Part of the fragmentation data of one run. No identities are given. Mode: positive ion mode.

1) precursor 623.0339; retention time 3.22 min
393.9699  145; 413.9760  94; 415.9724  106; 455.9841  121; 475.9917  142; 477.9887  288; 540.0054  866; 541.0054  87; 558.0139  245; 623.0317  999

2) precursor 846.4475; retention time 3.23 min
184.0755  126; 229.1535  294; 230.1124  999; 434.2328  126; 435.2368  97; 464.2428  120; 482.2509  105; 533.2932  259; 563.3137  289; 564.3064  164

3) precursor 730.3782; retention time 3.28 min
186.1239  131; 217.1313  324; 245.1144  999; 284.1247  195; 316.1594  142; 358.2127  148; 397.2067  112; 486.2681  149; 514.2848  225; 730.3839  141

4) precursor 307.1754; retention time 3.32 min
84.0839  68; 100.0207  457; 104.9973  80; 132.0884  65; 146.0271  999; 147.0339  152; 148.0245  113; 155.1172  137; 156.0748  67; 176.1087  62

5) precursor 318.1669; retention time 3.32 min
89.0570  449; 104.0587  311; 160.0410  999; 162.0408  299; 188.0681  534; 189.0775  473; 195.0876  477; 254.0385  324; 259.0886  303; 270.1085  279

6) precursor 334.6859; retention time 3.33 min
141.1024  114; 156.1010  212; 167.0813  380; 184.1073  241; 195.0767  175; 201.1232  999; 202.1255  106; 212.1029  379; 229.1547  366; 309.1466  151

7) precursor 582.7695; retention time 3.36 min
169.1327  161; 186.1215  148; 197.1281  194; 213.0871  222; 215.1401  284; 229.1542  189; 230.1133  999; 244.1290  190; 272.1612  193; 534.2194  138

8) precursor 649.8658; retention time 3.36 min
133.0863  999; 177.1124  650; 221.1379  252; 226.1185  132; 230.1130  659; 331.1587  169; 428.2168  330; 429.2190  142; 635.3848  757; 636.3834  169

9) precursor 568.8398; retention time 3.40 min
129.1026  35; 133.0606  36; 213.0862  85; 226.1185  64; 230.1133  999; 231.1156  105; 329.1808  26; 339.2022  55; 468.2450  102; 469.2475  24

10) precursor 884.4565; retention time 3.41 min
229.1548  125; 230.1141  250; 231.1167  89; 240.1336  79; 516.2831  250; 597.2692  155; 710.3485  162; 711.3671  75; 712.3501  71; 884.4556  999

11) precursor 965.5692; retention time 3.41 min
211.1432  77; 421.2801  66; 428.2156  95; 527.2795  96; 530.3046  61; 650.3882  88; 751.4330  205; 752.4281  149; 753.4252  73; 965.5638  999

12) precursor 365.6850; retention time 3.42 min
120.0827  99; 129.1029  92; 130.0871  93; 147.1118  335; 167.0812  922; 168.0862  89; 217.1337  503; 226.1535  171; 244.1647  999; 245.1273  138

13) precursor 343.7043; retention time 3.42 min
112.0866  355; 120.0798  162; 155.0816  185; 157.1094  157; 169.1080  660; 186.1345  304; 197.1039  440; 214.1298  999; 229.1529  457; 311.1827  163

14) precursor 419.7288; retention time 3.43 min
155.0817  554; 183.1498  445; 213.0849  152; 217.1322  380; 230.1137  999; 245.1297  204; 252.1355  235; 337.2214  500; 365.2164  217; 399.2021  183

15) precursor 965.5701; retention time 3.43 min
230.1112  160; 397.2016  77; 400.2038  52; 650.3922  96; 730.3435  92; 731.3785  66; 751.4332  252; 752.4437  75; 753.4531  59; 965.5688  999

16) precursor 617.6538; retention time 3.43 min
211.1437  238; 230.1133  109; 244.1275  159; 316.1862  999; 317.1898  219; 332.1482  123; 341.1828  182; 342.1843  113; 399.2029  150; 463.2575  106

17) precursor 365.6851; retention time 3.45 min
120.0822  92; 129.1042  138; 147.1123  329; 167.0818  999; 217.1333  289; 226.1554  125; 229.1561  82; 244.1654  935; 245.1256  109; 245.1690  100

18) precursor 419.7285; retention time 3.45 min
155.0816  476; 183.1484  308; 213.0870  161; 217.1344  347; 230.1138  999; 245.1271  200; 252.1342  250; 337.2227  346; 365.2209  153; 399.2034  148

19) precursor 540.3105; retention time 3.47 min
183.1133  55; 200.1392  681; 201.1415  67; 215.1388  999; 216.1421  123; 228.1349  167; 308.1959  80; 316.1861  82; 409.2424  76; 537.3027  79

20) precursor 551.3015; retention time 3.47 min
141.1031  96; 155.1192  97; 186.1233  75; 200.1395  632; 215.1397  214; 222.1230  86; 228.1352  177; 229.1548  166; 326.2076  999; 327.2051  110

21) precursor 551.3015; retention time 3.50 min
200.1391  666; 201.1233  166; 211.1429  82; 215.1389  203; 228.1353  126; 229.1559  185; 247.1116  251; 308.1940  90; 326.2064  999; 327.2149  174

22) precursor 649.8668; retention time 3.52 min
212.1387  135; 230.1139  999; 231.1188  97; 244.1270  244; 323.1699  176; 324.1694  90; 331.1594  184; 428.2148  575; 429.2188  240; 440.2516  151

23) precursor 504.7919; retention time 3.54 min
133.0606  50; 213.0872  141; 215.1400  60; 226.1184  125; 230.1130  999; 231.1148  94; 325.1889  60; 339.2031  67; 468.2454  140; 469.2454  53

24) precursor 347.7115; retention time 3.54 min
110.0743  207; 114.0906  312; 128.1078  173; 136.0748  148; 169.1342  120; 223.1563  88; 227.0998  173; 227.1752  999; 244.1326  209; 255.1698  401

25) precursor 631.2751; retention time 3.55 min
147.0760  165; 155.0823  227; 184.0769  172; 211.1417  248; 215.1382  366; 229.0979  999; 229.1569  418; 230.1026  160; 244.1287  206; 383.2315  226

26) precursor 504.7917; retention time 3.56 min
197.1267  57; 213.0867  157; 215.1392  110; 226.1181  135; 230.1137  999; 231.1170  103; 325.1857  62; 339.2020  87; 438.2713  62; 468.2454  113

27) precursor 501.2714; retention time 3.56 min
136.0757  459; 155.0804  363; 169.1342  245; 197.1276  266; 213.0851  186; 215.1387  999; 226.1203  226; 230.1138  931; 272.1625  486; 292.1278  297

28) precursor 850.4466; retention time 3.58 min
201.1372  194; 230.1115  519; 244.1283  266; 257.1271  276; 258.1311  249; 349.2189  223; 593.3610  196; 621.3394  502; 622.3504  234; 850.4404  999

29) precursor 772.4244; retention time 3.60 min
136.0787  101; 215.1365  135; 217.1308  275; 230.1213  107; 245.1134  999; 246.1152  186; 288.1705  140; 379.1964  173; 489.2355  380; 498.2717  102

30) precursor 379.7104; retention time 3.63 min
118.0875  154; 143.1169  205; 171.1149  201; 199.1064  338; 217.1330  999; 227.1021  523; 229.1172  281; 245.1277  636; 268.1667  252; 344.1822  239

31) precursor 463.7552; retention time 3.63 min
120.0811  128; 169.1330  108; 197.1277  196; 209.0935  91; 217.1329  131; 227.1036  87; 245.1142  999; 246.1156  119; 427.2720  109; 455.2666  124

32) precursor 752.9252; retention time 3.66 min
215.1387  999; 216.1412  106; 316.1863  127; 453.2436  196; 489.2352  197; 635.3502  189; 638.3519  135; 653.3622  697; 654.3634  266; 751.3635  449

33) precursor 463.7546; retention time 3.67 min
120.0812  91; 169.1335  108; 209.0938  95; 217.1355  106; 242.1521  123; 245.1165  999; 358.2116  149; 427.2728  153; 441.2530  101; 455.2650  173

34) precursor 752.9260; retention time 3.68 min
215.1391  999; 216.1438  123; 316.1872  246; 453.2442  197; 635.3523  184; 636.3409  144; 638.3455  168; 653.3632  849; 654.3647  326; 751.3632  348

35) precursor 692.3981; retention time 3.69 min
155.0807  233; 215.1386  999; 223.1546  198; 229.1537  507; 244.1280  274; 251.1496  251; 272.1594  559; 280.1653  323; 393.2508  282; 478.2650  310

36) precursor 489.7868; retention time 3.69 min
116.0689  153; 173.1281  585; 226.1196  504; 229.1549  999; 230.1147  288; 326.2066  735; 340.1611  400; 425.2498  146; 453.2458  408; 454.2485  157

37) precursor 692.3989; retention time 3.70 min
155.0824  262; 215.1390  999; 223.1545  241; 229.1557  632; 244.1290  551; 251.1512  440; 272.1606  371; 280.1668  212; 421.2480  223; 478.2618  249

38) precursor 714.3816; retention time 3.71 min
186.1235  37; 212.1006  39; 215.1402  82; 229.1581  57; 230.1098  39; 244.1245  49; 615.3173  166; 616.3109  39; 617.3130  40; 714.3793  999

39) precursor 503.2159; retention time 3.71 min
130.0657  69; 183.0908  258; 184.0756  606; 188.0695  68; 199.1085  63; 217.1317  51; 226.1138  55; 229.0968  999; 230.1013  106; 257.0938  66

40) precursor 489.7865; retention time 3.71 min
116.0678  144; 173.1278  536; 201.1247  187; 226.1178  258; 229.1557  999; 230.1182  191; 326.2065  827; 340.1622  439; 425.2506  128; 453.2434  291

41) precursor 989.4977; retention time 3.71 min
212.1040  89; 229.1546  389; 437.1691  75; 440.2519  999; 441.2538  277; 442.2518  90; 522.2537  65; 530.2945  157; 550.2522  115; 989.4988  269

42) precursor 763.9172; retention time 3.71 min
215.1391  999; 216.1440  201; 229.1552  373; 244.1286  164; 345.1864  159; 346.1848  127; 530.2939  295; 653.3552  360; 654.3533  174; 760.4161  297

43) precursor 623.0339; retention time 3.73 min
217.1325  172; 245.1274  174; 393.9698  169; 415.9738  122; 455.9865  136; 475.9909  181; 477.9896  337; 540.0061  820; 558.0191  306; 623.0294  999

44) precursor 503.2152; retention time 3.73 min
130.0686  134; 155.0789  119; 173.1304  159; 184.0750  999; 185.0782  232; 226.1175  173; 229.0974  910; 229.1524  196; 230.1120  283; 283.1443  131

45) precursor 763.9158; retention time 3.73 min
215.1386  999; 229.1556  238; 230.1132  159; 244.1274  196; 316.1859  179; 530.3019  296; 635.3513  139; 653.3587  333; 663.8457  164; 761.3954  229

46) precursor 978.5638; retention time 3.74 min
326.2079  999; 327.2144  180; 453.2455  202; 530.2867  183; 636.3497  169; 650.2845  351; 653.3638  460; 778.4517  144; 975.4629  230; 976.4808  156

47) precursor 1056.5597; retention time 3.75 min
397.2105  182; 496.2719  180; 610.3203  199; 625.3190  191; 709.3909  122; 838.4343  94; 839.4310  77; 843.4440  578; 844.4530  217; 1056.5558  999

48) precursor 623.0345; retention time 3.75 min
393.9690  160; 413.9769  113; 415.9716  94; 455.9882  115; 475.9932  124; 477.9894  268; 540.0055  792; 541.0073  124; 558.0151  230; 623.0316  999

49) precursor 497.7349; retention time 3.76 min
116.0711  999; 136.0750  456; 233.1279  335; 244.0900  112; 261.1237  165; 279.1354  130; 342.0906  80; 358.1364  150; 359.1222  183; 478.1930  82

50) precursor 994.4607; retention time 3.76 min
261.1237  456; 376.1860  999; 377.1914  174; 489.2721  175; 506.1889  120; 618.2892  299; 619.2700  466; 620.2781  165; 879.3896  138; 994.4559  373

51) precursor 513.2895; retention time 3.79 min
171.1491  212; 199.1437  105; 227.1035  55; 245.1127  999; 246.1151  105; 342.1805  144; 427.2686  74; 455.2641  186; 456.2677  58; 472.2903  92

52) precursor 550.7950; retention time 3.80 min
136.0755  112; 183.1490  58; 213.0868  94; 230.1135  999; 231.1168  101; 235.1441  147; 245.1291  71; 263.1387  74; 337.2224  226; 365.2177  172

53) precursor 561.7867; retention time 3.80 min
136.0759  559; 199.1064  185; 217.1326  548; 230.1131  999; 231.1158  154; 235.1438  697; 244.1293  125; 245.1261  189; 263.1395  177; 365.2219  188

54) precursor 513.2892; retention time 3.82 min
171.1487  242; 199.1442  101; 245.1133  999; 246.1160  119; 342.1808  144; 427.2692  70; 455.2638  219; 456.2682  62; 472.2907  104; 486.2710  59

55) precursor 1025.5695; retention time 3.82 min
373.1724  54; 583.3242  130; 584.3271  41; 653.4012  60; 781.4600  371; 782.4615  183; 827.4280  708; 828.4312  337; 829.4334  85; 1025.5664  999

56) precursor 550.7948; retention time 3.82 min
136.0763  91; 213.0865  125; 217.1321  80; 230.1134  999; 231.1160  112; 235.1438  148; 245.1276  63; 263.1387  68; 337.2228  211; 365.2192  208

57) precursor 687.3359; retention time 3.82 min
212.1030  168; 217.0820  136; 229.1544  999; 230.1573  187; 288.1187  104; 343.1938  59; 440.2486  357; 441.2544  95; 619.2676  54; 647.3010  46

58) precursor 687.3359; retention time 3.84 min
212.1027  135; 217.0816  131; 229.1545  999; 230.1576  140; 288.1192  111; 343.1983  59; 440.2493  374; 441.2534  117; 534.2189  59; 647.3049  42

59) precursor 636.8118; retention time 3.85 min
197.1285  138; 212.1045  88; 213.1232  59; 229.1550  999; 230.1592  75; 244.1313  52; 310.2109  157; 409.2808  58; 425.2751  115; 440.2476  142

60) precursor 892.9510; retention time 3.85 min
230.1125  85; 245.1151  89; 331.1627  166; 345.1839  70; 428.2150  999; 429.2228  160; 575.2858  132; 698.3796  94; 889.4501  78; 890.4487  131

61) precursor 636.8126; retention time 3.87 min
213.1192  169; 213.1599  121; 229.1559  999; 230.1553  102; 244.1313  113; 310.2130  180; 409.2838  118; 425.2707  126; 426.2733  99; 440.2536  163

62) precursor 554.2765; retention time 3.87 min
136.0746  213; 183.1509  136; 211.1436  120; 230.1136  999; 231.1164  352; 252.1369  96; 261.1273  90; 263.1387  93; 337.2210  297; 365.2179  219

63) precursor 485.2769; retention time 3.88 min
105.0727  78; 132.0800  999; 187.1082  77; 201.1387  588; 202.1446  103; 229.1343  249; 233.1251  90; 241.1550  132; 257.1273  104; 340.1362  120

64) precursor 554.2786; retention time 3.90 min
116.0701  204; 136.0754  204; 183.1460  139; 211.1454  106; 229.1520  143; 230.1132  999; 231.1174  281; 235.1433  188; 337.2193  257; 365.2195  308

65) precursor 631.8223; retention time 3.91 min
120.0795  113; 183.1460  122; 213.0869  142; 213.1205  360; 229.1527  519; 230.1134  999; 244.1326  112; 337.2164  124; 365.2208  157; 622.0246  124

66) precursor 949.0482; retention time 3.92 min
213.1221  999; 214.1236  132; 421.1717  54; 440.2492  69; 535.3295  56; 602.2714  80; 653.3726  206; 946.4891  58; 947.4027  56; 947.5109  65

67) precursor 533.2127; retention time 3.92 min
102.0572  63; 104.0519  60; 136.0779  51; 146.0278  432; 183.1495  61; 229.0616  145; 229.1548  999; 230.1573  72; 245.1262  47; 277.0708  96

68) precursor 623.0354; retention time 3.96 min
393.9726  220; 413.9772  160; 415.9716  148; 455.9861  194; 475.9929  256; 477.9910  438; 540.0059  999; 541.0071  105; 558.0161  315; 623.0319  902

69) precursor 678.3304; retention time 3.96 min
116.0727  147; 199.0714  135; 212.1025  134; 213.1247  474; 229.1565  999; 230.1114  142; 230.1565  172; 270.1110  242; 440.2523  290; 534.2236  155

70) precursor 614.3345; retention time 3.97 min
213.1235  109; 217.1330  125; 229.1555  291; 230.1146  244; 239.0844  125; 287.1507  999; 288.1501  166; 302.1553  96; 388.1832  209; 612.3500  114

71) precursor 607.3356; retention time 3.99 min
116.0684  135; 183.1508  169; 211.1473  86; 213.0867  161; 213.1643  101; 230.1138  999; 231.1147  264; 244.1340  125; 337.2202  184; 365.2165  200

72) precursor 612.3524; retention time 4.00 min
110.0714  98; 139.1225  109; 226.1254  114; 229.1539  159; 230.1069  205; 245.1331  164; 259.1588  488; 287.1470  999; 288.1538  175; 342.1940  128

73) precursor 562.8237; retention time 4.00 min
171.1495  444; 199.1076  300; 199.1443  319; 227.1028  570; 245.1159  153; 326.1713  164; 342.1812  152; 344.1819  999; 345.1852  170; 455.2641  287

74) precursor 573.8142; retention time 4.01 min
171.1491  515; 199.1073  81; 199.1442  447; 227.1032  135; 230.1144  190; 344.1833  270; 426.2199  123; 474.7433  999; 475.2452  470; 475.7457  211

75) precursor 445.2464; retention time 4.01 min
136.0762  999; 155.0811  181; 217.1349  253; 229.1538  586; 235.1441  400; 245.1300  259; 263.1435  111; 286.1750  203; 383.2299  206; 399.2054  178

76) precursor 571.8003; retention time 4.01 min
171.1487  490; 199.1060  73; 199.1448  414; 227.1028  185; 230.1140  130; 344.1820  340; 426.2173  136; 474.7444  999; 475.2465  521; 475.7469  113

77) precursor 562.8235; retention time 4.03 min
171.1490  494; 199.1078  353; 199.1437  352; 227.1028  592; 245.1154  207; 292.1656  174; 342.1806  221; 344.1812  999; 345.1850  201; 455.2647  344

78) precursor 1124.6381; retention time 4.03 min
472.2426  48; 583.3232  57; 653.4013  29; 781.4594  215; 782.4617  107; 783.4710  24; 926.4968  323; 927.5015  178; 928.5013  50; 1124.6342  999

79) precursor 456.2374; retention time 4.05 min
136.0750  999; 137.0781  89; 193.0906  54; 207.1562  49; 209.0905  51; 214.0831  49; 230.1153  59; 235.1423  222; 268.1310  49; 383.2239  80

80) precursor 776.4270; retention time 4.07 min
217.1194  55; 227.1068  58; 230.1122  166; 244.1328  72; 245.1120  999; 246.1155  112; 583.3279  104; 707.4039  112; 725.4177  267; 726.4207  136

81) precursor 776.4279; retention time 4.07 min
230.1156  80; 244.1294  64; 245.1129  999; 246.1158  152; 331.1598  69; 373.1750  59; 583.3291  168; 707.4031  118; 725.4188  268; 726.4223  106

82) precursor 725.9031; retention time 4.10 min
185.0589  72; 213.1272  80; 215.1383  94; 230.1136  164; 245.1137  999; 246.1141  122; 298.1678  105; 509.2719  84; 583.3208  91; 624.3746  214

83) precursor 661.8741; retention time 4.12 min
229.1514  54; 230.1148  78; 242.1490  84; 245.1125  999; 246.1143  113; 344.1793  71; 397.2448  60; 455.2634  69; 496.3121  124; 583.3171  143

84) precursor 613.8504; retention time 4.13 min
101.0699  61; 197.1245  57; 227.1021  60; 245.1138  999; 246.1148  147; 296.1946  75; 342.1801  56; 356.1604  55; 455.2623  57; 583.3286  184

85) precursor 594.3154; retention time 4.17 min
101.0715  99; 230.1105  112; 242.1545  58; 244.1295  198; 245.1131  999; 246.1165  129; 455.2598  58; 456.2672  66; 583.3188  108; 584.3312  81

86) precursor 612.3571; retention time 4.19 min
171.1475  264; 199.1438  999; 227.1026  407; 245.1137  607; 259.1554  185; 298.2095  216; 342.1782  226; 344.1817  783; 455.2658  166; 583.3224  478

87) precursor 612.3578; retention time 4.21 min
171.1490  288; 199.1098  158; 199.1445  847; 227.1032  515; 245.1155  343; 298.2133  353; 342.1815  152; 344.1808  999; 583.3242  367; 584.3229  123

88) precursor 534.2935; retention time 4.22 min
114.0917  176; 213.1607  105; 227.1054  86; 229.1564  131; 241.1607  93; 245.1127  999; 342.1773  177; 343.1862  181; 455.2638  114; 472.2857  121

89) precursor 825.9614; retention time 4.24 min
244.1275  104; 331.1624  165; 344.1801  999; 345.1833  110; 583.3232  98; 626.3424  135; 707.4099  118; 708.3967  132; 725.4183  997; 726.4246  272

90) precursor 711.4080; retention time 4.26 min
199.1097  78; 227.1032  235; 228.1041  54; 344.1817  999; 345.1870  123; 397.2410  94; 496.3155  165; 497.3076  46; 583.3253  143; 584.3223  48

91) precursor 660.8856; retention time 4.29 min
197.1266  196; 199.1095  180; 227.1028  303; 228.1029  99; 344.1802  999; 345.1811  167; 393.2506  68; 395.2699  136; 456.2724  61; 583.3191  126

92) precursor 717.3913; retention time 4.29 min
169.1338  117; 245.1114  999; 246.1174  135; 310.1373  98; 344.1787  118; 409.2079  304; 508.2754  421; 509.2784  138; 583.3233  331; 607.3422  235

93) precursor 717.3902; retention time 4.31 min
245.1126  999; 246.1161  139; 381.2093  101; 409.2069  301; 480.2782  80; 508.2750  399; 509.2799  100; 583.3224  292; 584.3282  124; 607.3409  130

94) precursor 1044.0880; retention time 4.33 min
245.1132  999; 246.1151  137; 373.1679  95; 486.2551  49; 583.3182  123; 764.4131  64; 827.4282  422; 828.4411  137; 829.4291  63; 1044.0865  92

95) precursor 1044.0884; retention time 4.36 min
242.1534  31; 245.1138  999; 246.1151  99; 373.1702  108; 583.3331  45; 584.3204  29; 827.4260  220; 828.4312  92; 829.4204  46; 926.5078  36

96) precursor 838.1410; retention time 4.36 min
245.1131  999; 246.1174  249; 247.1212  57; 373.1732  103; 583.3209  170; 653.3589  155; 654.3629  81; 655.3646  55; 827.4191  64; 828.4294  38

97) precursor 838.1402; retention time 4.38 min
245.1133  999; 246.1179  163; 373.1725  57; 472.2974  47; 583.3189  128; 584.3266  52; 638.3521  47; 653.3625  205; 654.3552  99; 827.4282  52

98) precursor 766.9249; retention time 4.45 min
227.1000  120; 344.1824  999; 345.1843  245; 409.2074  447; 508.2769  813; 509.2869  161; 583.3223  556; 584.3301  147; 607.3459  415; 608.3565  199

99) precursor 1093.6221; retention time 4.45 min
199.0964  73; 344.1794  999; 345.1830  174; 472.2367  148; 583.3036  82; 829.4387  72; 926.4952  312; 927.4955  230; 928.5051  167; 1059.6918  77

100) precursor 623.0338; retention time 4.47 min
393.9706  168; 413.9763  128; 415.9734  146; 455.9855  208; 475.9949  179; 477.9890  425; 540.0059  999; 541.0054  96; 558.0162  311; 623.0310  991

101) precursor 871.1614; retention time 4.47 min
227.1025  91; 230.1175  162; 245.1126  78; 296.1975  92; 344.1832  999; 345.1874  232; 583.3171  249; 638.3311  64; 653.3682  290; 654.3608  85

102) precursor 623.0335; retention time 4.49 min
393.9702  183; 413.9760  121; 415.9716  139; 455.9885  188; 475.9927  239; 477.9892  370; 540.0054  896; 541.0093  115; 558.0169  343; 623.0327  999

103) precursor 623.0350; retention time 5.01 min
393.9723  242; 413.9774  182; 415.9700  145; 455.9887  168; 475.9917  209; 477.9913  386; 540.0059  999; 541.0082  121; 558.0176  380; 623.0300  932

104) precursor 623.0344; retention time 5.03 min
331.9537  122; 393.9713  230; 415.9739  156; 455.9859  180; 475.9942  212; 477.9875  395; 540.0052  929; 541.0082  127; 558.0168  288; 623.0317  999

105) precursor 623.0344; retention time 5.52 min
331.9536  161; 393.9721  236; 413.9757  183; 415.9738  159; 455.9887  163; 475.9936  241; 477.9915  434; 540.0055  977; 558.0150  351; 623.0325  999

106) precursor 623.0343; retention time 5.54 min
393.9701  220; 413.9793  117; 415.9727  140; 455.9901  173; 475.9935  206; 477.9886  432; 540.0059  938; 541.0107  103; 558.0154  288; 623.0316  999

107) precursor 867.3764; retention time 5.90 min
155.0717  54; 156.0698  50; 453.1668  999; 454.1786  158; 455.1652  136

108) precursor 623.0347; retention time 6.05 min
331.9529  112; 393.9704  250; 413.9753  145; 415.9750  131; 455.9892  194; 475.9920  225; 477.9890  313; 540.0065  999; 558.0158  290; 623.0320  936

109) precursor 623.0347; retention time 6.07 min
393.9701  180; 413.9787  115; 415.9735  122; 455.9879  187; 475.9946  163; 477.9904  341; 540.0060  999; 541.0087  143; 558.0169  319; 623.0306  969

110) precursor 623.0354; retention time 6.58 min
331.9526  105; 393.9708  202; 415.9727  97; 455.9861  151; 475.9930  224; 477.9888  378; 540.0066  889; 541.0067  126; 558.0186  280; 623.0320  999

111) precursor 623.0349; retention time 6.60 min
393.9678  262; 413.9768  138; 415.9726  151; 455.9865  177; 475.9938  165; 477.9892  378; 540.0057  919; 541.0114  96; 558.0158  346; 623.0303  999

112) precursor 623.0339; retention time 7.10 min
393.9700  227; 413.9768  147; 415.9724  132; 455.9873  212; 475.9947  251; 477.9907  398; 540.0066  999; 541.0103  138; 558.0135  380; 623.0325  995

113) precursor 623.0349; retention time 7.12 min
393.9691  246; 413.9801  132; 415.9737  141; 455.9887  239; 475.9948  241; 477.9891  390; 540.0055  922; 541.0107  112; 558.0172  305; 623.0322  999

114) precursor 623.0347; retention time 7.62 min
393.9704  217; 413.9767  137; 415.9736  118; 455.9884  129; 475.9952  182; 477.9890  344; 540.0085  921; 541.0092  105; 558.0138  285; 623.0300  999

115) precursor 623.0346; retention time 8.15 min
331.9544  146; 393.9707  228; 413.9765  95; 415.9710  177; 455.9867  176; 475.9938  244; 477.9885  353; 540.0063  999; 558.0143  287; 623.0316  971

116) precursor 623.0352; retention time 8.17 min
331.9549  149; 393.9705  212; 415.9721  158; 455.9886  269; 475.9935  163; 477.9886  449; 540.0051  999; 541.0062  164; 558.0173  280; 623.0308  898

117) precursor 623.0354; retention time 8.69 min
331.9538  129; 351.9598  102; 393.9708  209; 415.9741  147; 455.9892  158; 475.9905  137; 477.9879  349; 540.0067  999; 558.0137  216; 623.0320  902

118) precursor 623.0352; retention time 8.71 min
331.9528  156; 393.9692  163; 415.9723  156; 455.9857  170; 475.9938  146; 477.9869  335; 540.0065  715; 541.0112  70; 558.0128  240; 623.0316  999

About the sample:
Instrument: maXis
Sample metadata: setting: bioreactor; time: 1 h; treatment: Glycocholic acid
Title: Bile Acid Bioreactor Samples
Tags: Bile Acids
Accession: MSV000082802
